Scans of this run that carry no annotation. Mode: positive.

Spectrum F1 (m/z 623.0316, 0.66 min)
#m/z (Th)|Intensity
269.9213|38
287.9343|36
289.9296|63
331.9425|97
333.9377|37
351.9505|67
353.9457|46
393.9628|190
413.9698|119
415.9648|134
455.9833|146
457.9787|50
475.9883|198
477.9846|319
540.0040|899
541.0068|95
558.0143|272
623.0320|999

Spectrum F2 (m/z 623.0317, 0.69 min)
#m/z (Th)|Intensity
125.9618|41
269.9211|42
287.9345|36
289.9303|65
291.9261|38
311.9352|36
329.9473|37
331.9431|98
333.9375|39
351.9510|68
393.9629|205
413.9705|127
415.9657|114
455.9824|167
457.9777|49
475.9893|193
477.9852|322
540.0036|847
541.0063|95
558.0151|292
623.0316|999

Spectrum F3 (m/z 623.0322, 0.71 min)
#m/z (Th)|Intensity
287.9341|37
289.9304|59
331.9428|96
351.9491|81
373.9566|38
393.9622|170
395.9600|44
413.9696|133
415.9655|120
455.9822|173
457.9795|60
475.9896|191
477.9848|334
540.0035|894
541.0073|95
558.0141|275
623.0320|999

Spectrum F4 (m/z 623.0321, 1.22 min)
#m/z (Th)|Intensity
125.9624|36
269.9218|43
287.9331|42
289.9295|61
331.9429|105
333.9391|37
351.9500|89
353.9458|47
393.9631|183
413.9701|144
415.9663|123
455.9822|165
457.9781|52
475.9886|190
477.9843|313
478.9814|40
540.0043|866
541.0063|111
558.0146|261
623.0317|999

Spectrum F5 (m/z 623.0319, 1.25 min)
#m/z (Th)|Intensity
125.9627|45
269.9220|47
287.9347|44
289.9287|54
331.9420|109
333.9398|41
351.9494|83
353.9452|41
373.9569|40
393.9636|194
395.9591|47
413.9705|141
415.9666|125
455.9833|174
457.9796|63
475.9896|214
477.9854|353
478.9857|37
540.0036|920
541.0072|112
558.0158|286
623.0319|999

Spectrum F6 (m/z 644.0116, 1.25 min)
#m/z (Th)|Intensity
602.0182|335
603.0214|55
644.0102|999

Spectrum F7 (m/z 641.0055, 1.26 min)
#m/z (Th)|Intensity
602.0228|999

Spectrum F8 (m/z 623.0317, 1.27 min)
#m/z (Th)|Intensity
287.9338|37
289.9302|56
291.9252|36
331.9429|100
351.9503|74
353.9465|49
393.9626|175
413.9690|130
415.9659|111
455.9813|167
457.9787|44
475.9895|185
477.9848|355
540.0032|826
541.0071|101
558.0150|255
559.0174|40
623.0311|999

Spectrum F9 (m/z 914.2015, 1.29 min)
#m/z (Th)|Intensity
293.1244|55
293.1590|999
294.1630|199
295.1559|39
622.0358|64
644.0120|183

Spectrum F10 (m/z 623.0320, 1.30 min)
#m/z (Th)|Intensity
269.9219|37
289.9305|64
290.9132|39
291.9244|36
331.9432|96
351.9506|79
353.9456|43
393.9628|197
413.9705|116
415.9661|104
455.9827|153
457.9782|50
475.9893|170
477.9860|321
540.0039|846
541.0068|90
558.0157|265
559.0172|40
623.0321|999

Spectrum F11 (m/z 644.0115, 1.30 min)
#m/z (Th)|Intensity
540.0051|62
582.0060|47
602.0217|309
603.0139|50
622.0257|55
644.0103|999

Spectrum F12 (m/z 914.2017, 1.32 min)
#m/z (Th)|Intensity
293.1591|999
294.1615|172
622.0176|38
644.0068|200

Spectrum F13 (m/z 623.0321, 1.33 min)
#m/z (Th)|Intensity
269.9223|50
274.9165|36
287.9326|42
289.9290|57
290.9148|44
291.9258|36
331.9424|106
351.9502|91
353.9454|40
373.9565|35
393.9626|194
395.9596|40
413.9696|161
415.9655|130
455.9819|188
457.9770|47
475.9899|214
477.9848|384
478.9817|36
540.0037|932
541.0049|99
558.0157|273
623.0315|999

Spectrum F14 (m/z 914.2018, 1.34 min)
#m/z (Th)|Intensity
291.1097|37
293.1593|999
294.1624|164
297.1179|32
622.0324|59
644.0093|256
645.0153|29

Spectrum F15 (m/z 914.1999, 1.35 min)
#m/z (Th)|Intensity
291.1006|30
293.1581|999
294.1637|263
295.1452|51
297.1126|51
644.0117|166

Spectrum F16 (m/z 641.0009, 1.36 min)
#m/z (Th)|Intensity
602.0272|999
603.0236|255

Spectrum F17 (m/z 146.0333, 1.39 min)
#m/z (Th)|Intensity
78.9596|54
91.0192|132
117.0273|133
118.0350|69
128.0193|63
146.0338|999

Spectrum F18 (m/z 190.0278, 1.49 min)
#m/z (Th)|Intensity
89.0038|63
116.0187|310
144.0170|374
162.0301|999
163.0357|98
172.0892|26

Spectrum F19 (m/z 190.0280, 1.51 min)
#m/z (Th)|Intensity
89.0028|81
116.0185|284
117.0237|18
134.0331|13
144.0176|406
145.0206|49
162.0299|999
163.0337|94
190.0274|21

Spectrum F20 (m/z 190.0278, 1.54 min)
#m/z (Th)|Intensity
89.0028|78
116.0182|293
117.0227|26
134.0310|14
144.0173|427
145.0210|36
162.0298|999
163.0335|118
190.0269|10

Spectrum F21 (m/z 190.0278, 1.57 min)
#m/z (Th)|Intensity
89.0033|109
90.0073|13
116.0187|335
117.0233|19
134.0329|22
144.0173|425
145.0210|47
162.0303|999
163.0332|75
190.0273|11

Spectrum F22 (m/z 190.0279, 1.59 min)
#m/z (Th)|Intensity
89.0035|87
116.0182|307
117.0223|33
144.0171|340
145.0195|41
162.0298|999
163.0335|71
172.0123|12
190.0289|12

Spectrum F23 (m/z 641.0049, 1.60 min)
#m/z (Th)|Intensity
602.0219|999
603.0208|195
622.0387|133

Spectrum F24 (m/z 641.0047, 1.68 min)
#m/z (Th)|Intensity
317.4820|285
602.0185|999
603.0245|184

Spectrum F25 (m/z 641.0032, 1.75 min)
#m/z (Th)|Intensity
602.0211|999

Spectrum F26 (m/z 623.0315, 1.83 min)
#m/z (Th)|Intensity
289.9285|60
290.9146|42
329.9471|39
331.9427|99
333.9377|36
351.9494|79
353.9467|46
373.9555|41
393.9624|198
395.9597|40
413.9695|114
415.9648|127
455.9826|186
457.9793|51
475.9887|207
477.9850|336
540.0037|885
541.0079|92
558.0149|299
623.0318|999

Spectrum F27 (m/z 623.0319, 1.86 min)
#m/z (Th)|Intensity
289.9302|65
290.9135|41
329.9464|37
331.9420|109
351.9504|76
353.9470|36
393.9624|194
395.9575|37
413.9706|126
415.9665|114
455.9820|167
457.9780|56
475.9889|193
477.9859|347
478.9817|35
540.0040|869
541.0070|108
558.0151|276
623.0318|999

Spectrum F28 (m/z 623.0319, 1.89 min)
#m/z (Th)|Intensity
269.9217|43
289.9294|60
291.9257|39
329.9484|40
331.9432|107
351.9503|52
353.9437|40
373.9554|43
393.9624|183
413.9706|130
415.9669|126
455.9828|166
457.9781|50
475.9890|180
477.9853|325
478.9839|38
540.0042|872
541.0056|94
558.0143|280
623.0316|999

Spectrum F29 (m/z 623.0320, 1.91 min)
#m/z (Th)|Intensity
269.9226|48
289.9294|59
291.9243|38
331.9415|93
351.9500|70
353.9466|40
393.9633|201
395.9586|38
413.9705|112
415.9659|117
455.9824|169
457.9802|56
475.9894|191
477.9849|335
540.0039|831
541.0070|104
558.0158|268
623.0319|999

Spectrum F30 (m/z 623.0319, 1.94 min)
#m/z (Th)|Intensity
269.9218|40
287.9338|41
289.9297|58
290.9137|45
331.9432|102
333.9380|42
351.9503|77
352.9332|34
353.9453|36
373.9554|34
393.9626|186
395.9588|41
413.9708|109
415.9652|102
455.9830|159
457.9792|50
475.9899|190
477.9855|320
540.0037|852
541.0061|91
558.0160|282
623.0322|999

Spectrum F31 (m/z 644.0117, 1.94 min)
#m/z (Th)|Intensity
602.0247|294
603.0320|50
644.0115|999

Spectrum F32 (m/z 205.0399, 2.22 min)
#m/z (Th)|Intensity
92.0149|113
104.0175|46
105.0378|45
120.0134|97
132.0144|72
147.0289|999
148.0130|141
205.0396|181

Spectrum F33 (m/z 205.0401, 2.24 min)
#m/z (Th)|Intensity
92.0167|75
120.0138|122
129.0162|72
130.0021|71
131.0327|46
132.0126|30
147.0287|999
148.0153|92
148.0298|79
161.0504|34
205.0407|321

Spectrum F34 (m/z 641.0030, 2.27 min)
#m/z (Th)|Intensity
602.0236|999

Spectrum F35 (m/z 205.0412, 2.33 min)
#m/z (Th)|Intensity
92.0134|48
120.0154|110
130.0006|52
131.0320|65
132.0166|85
147.0288|999
148.0157|49
205.0421|203

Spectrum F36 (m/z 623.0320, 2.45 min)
#m/z (Th)|Intensity
269.9228|37
287.9354|38
289.9299|62
290.9127|44
291.9256|40
331.9421|100
351.9499|67
353.9464|39
373.9557|36
393.9633|184
395.9612|35
413.9696|125
415.9657|112
455.9824|155
457.9782|53
475.9888|193
477.9850|314
540.0040|832
541.0075|99
558.0154|261
623.0317|999

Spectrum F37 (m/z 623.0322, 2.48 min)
#m/z (Th)|Intensity
269.9216|36
287.9344|40
289.9301|59
290.9143|44
291.9245|41
331.9427|104
333.9375|37
351.9510|88
353.9454|42
393.9622|210
395.9579|36
413.9691|141
415.9660|134
455.9826|198
457.9784|66
475.9898|193
477.9845|330
540.0038|872
541.0070|98
558.0150|278
623.0323|999

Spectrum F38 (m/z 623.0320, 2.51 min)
#m/z (Th)|Intensity
269.9222|46
287.9339|40
289.9288|60
291.9248|40
329.9472|41
331.9427|113
333.9372|38
351.9513|80
353.9452|46
373.9562|46
393.9632|208
395.9596|40
413.9694|128
415.9655|136
455.9825|186
457.9788|53
475.9887|203
477.9853|351
478.9843|43
540.0034|918
541.0068|97
558.0150|280
623.0316|999

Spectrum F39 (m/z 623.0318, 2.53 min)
#m/z (Th)|Intensity
289.9299|62
290.9140|46
291.9257|35
331.9427|96
351.9499|73
353.9460|45
373.9559|35
393.9636|188
413.9702|123
415.9664|123
455.9822|164
457.9777|53
475.9899|185
477.9847|325
540.0039|850
541.0063|93
558.0151|292
559.0179|36
623.0322|999

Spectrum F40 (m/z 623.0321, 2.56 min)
#m/z (Th)|Intensity
125.9621|34
269.9213|39
287.9340|46
289.9284|57
291.9266|37
331.9435|109
333.9385|41
351.9498|78
353.9455|46
373.9553|37
393.9626|206
413.9714|141
415.9645|116
455.9830|195
457.9789|53
475.9894|186
477.9848|333
540.0035|883
541.0056|83
558.0152|286
559.0179|36
623.0323|999

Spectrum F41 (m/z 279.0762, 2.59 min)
#m/z (Th)|Intensity
80.0120|26
92.0143|248
93.0208|36
95.0265|33
96.0111|51
105.0353|29
107.0279|25
108.0126|620
110.0296|52
122.0404|91
123.0459|60
124.0569|999
125.0614|70
131.0571|28
148.0102|22
155.9855|479
156.9869|42
157.0786|27
157.9825|32
186.0116|365
187.0121|45
204.0233|722
205.0220|35
206.0193|23
213.0949|188
230.0208|26
259.0543|50
279.0772|118

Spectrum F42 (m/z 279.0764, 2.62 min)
#m/z (Th)|Intensity
64.9999|25
80.0139|11
81.0080|13
92.0146|248
93.0204|25
95.0263|57
107.0277|33
108.0122|645
109.0154|22
110.0285|29
122.0415|87
123.0488|33
124.0571|999
125.0441|32
125.0589|62
155.9856|382
156.9889|18
157.9832|13
186.0108|232
196.0652|12
198.0682|11
204.0227|513
205.0262|46
206.0239|17
213.0939|179
214.0974|23
279.0776|82

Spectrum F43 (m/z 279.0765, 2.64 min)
#m/z (Th)|Intensity
64.9995|48
80.0121|10
81.0103|14
92.0149|246
93.0201|24
95.0273|49
96.0323|12
107.0268|30
108.0122|601
109.0158|41
110.0287|40
122.0408|79
123.0469|34
124.0571|999
125.0584|73
155.9855|452
156.9884|29
157.9815|15
186.0105|247
187.0146|20
188.0047|11
204.0233|500
205.0256|44
206.0184|25
213.0933|167
214.0960|31
279.0758|95

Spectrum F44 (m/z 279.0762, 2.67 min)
#m/z (Th)|Intensity
92.0148|196
95.0255|62
96.0393|25
97.0307|34
108.0120|644
109.0173|28
110.0274|27
120.0260|28
120.0503|44
122.0403|125
123.0489|62
124.0571|999
125.0592|78
142.9771|30
146.0401|25
147.0787|27
155.9856|306
156.9888|36
157.9851|28
163.0149|28
173.0702|26
186.0097|173
187.0181|29
204.0239|394
213.0938|167
214.1049|51
244.1519|36
279.0742|35

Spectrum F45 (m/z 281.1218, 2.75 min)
#m/z (Th)|Intensity
81.0315|51
86.0599|52
93.0357|73
105.0371|81
107.0523|91
117.0398|79
124.0604|143
131.0567|61
145.0374|55
145.0713|98
147.0501|61
149.0721|130
155.9845|80
159.0515|65
159.0900|112
173.1101|70
187.0882|61
201.1039|52
203.0904|53
204.0262|72
213.0936|84
223.0765|56
279.1058|223
279.1447|63
281.1200|999

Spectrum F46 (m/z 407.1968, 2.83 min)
#m/z (Th)|Intensity
112.0417|7
131.0567|9
140.0426|8
147.0536|8
151.0163|7
159.0920|7
175.0489|15
256.0151|7
321.0865|8
327.1800|16
335.1540|9
343.1805|10
345.1931|16
346.1967|7
349.1511|7
353.1591|47
354.1667|16
365.1369|7
371.1721|117
372.1795|35
389.1120|8
389.1842|222
390.1924|49
391.1891|13
405.1778|49
407.1963|999

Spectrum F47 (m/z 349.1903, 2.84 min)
#m/z (Th)|Intensity
131.0566|178
133.0718|199
145.0745|255
149.0677|164
155.0602|160
157.0750|352
158.0826|145
159.0576|162
159.0908|475
161.0710|156
171.0928|227
173.0725|163
173.1097|472
175.0885|160
183.0935|365
185.1116|174
187.0889|267
197.1118|334
201.1053|999
213.1102|199
215.1240|441
217.1378|192
225.1457|187
229.1033|287
243.1186|160
253.1398|221
271.1543|181
285.1714|176

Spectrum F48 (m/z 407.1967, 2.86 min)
#m/z (Th)|Intensity
81.0318|26
140.0368|21
149.0302|20
162.0370|26
165.0685|32
213.0674|21
241.0841|21
321.1206|21
329.1367|20
343.1756|24
353.1603|35
364.1371|23
371.1784|111
372.1838|35
387.1407|24
389.1844|215
390.1912|30
391.1811|20
405.1819|103
407.1960|999

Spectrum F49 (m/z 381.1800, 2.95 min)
#m/z (Th)|Intensity
121.0336|83
131.0553|78
135.0520|90
147.0523|88
149.0347|92
157.0772|88
159.0557|120
159.0905|124
161.0709|106
165.0306|120
183.0930|96
203.0845|92
211.1300|76
213.1056|92
227.1268|107
229.1005|85
235.1311|98
243.1224|87
253.1426|103
255.1225|111
255.1576|84
283.1191|139
301.1621|90
317.1571|93
363.1672|81
365.1833|113
379.1651|409
381.1799|999

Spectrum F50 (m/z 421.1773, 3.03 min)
#m/z (Th)|Intensity
123.0487|53
139.0496|73
165.0707|84
199.0925|49
208.0790|57
221.0576|73
237.1084|62
253.0523|48
277.0872|98
283.0894|58
287.1186|48
289.1086|48
307.1045|53
323.1411|47
379.1596|53
403.1633|178
404.1657|78
405.1884|90
419.1584|150
421.1795|999

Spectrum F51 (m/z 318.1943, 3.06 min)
#m/z (Th)|Intensity
105.0381|22
107.0534|11
109.0672|15
117.0364|13
119.0555|23
125.0304|12
131.0565|14
143.0582|14
145.0732|23
147.0909|12
159.0894|28
167.0666|12
169.0796|11
171.0581|13
189.0714|14
198.1078|40
199.0915|13
199.1126|28
211.0564|15
216.1172|20
217.1214|18
239.0569|13
252.1795|33
270.1898|15
300.1834|268
301.1837|50
316.1786|14
318.1942|999

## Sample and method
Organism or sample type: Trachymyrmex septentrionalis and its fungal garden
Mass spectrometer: impact HD
Study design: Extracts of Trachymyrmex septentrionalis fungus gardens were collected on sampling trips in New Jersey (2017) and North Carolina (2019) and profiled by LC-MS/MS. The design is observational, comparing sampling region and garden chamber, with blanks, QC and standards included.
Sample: latitude and longitude as deposited: 39.78 N, 74.63 W; material: fungus garden; extract: dichloromethane:methanol 2:1
Dataset: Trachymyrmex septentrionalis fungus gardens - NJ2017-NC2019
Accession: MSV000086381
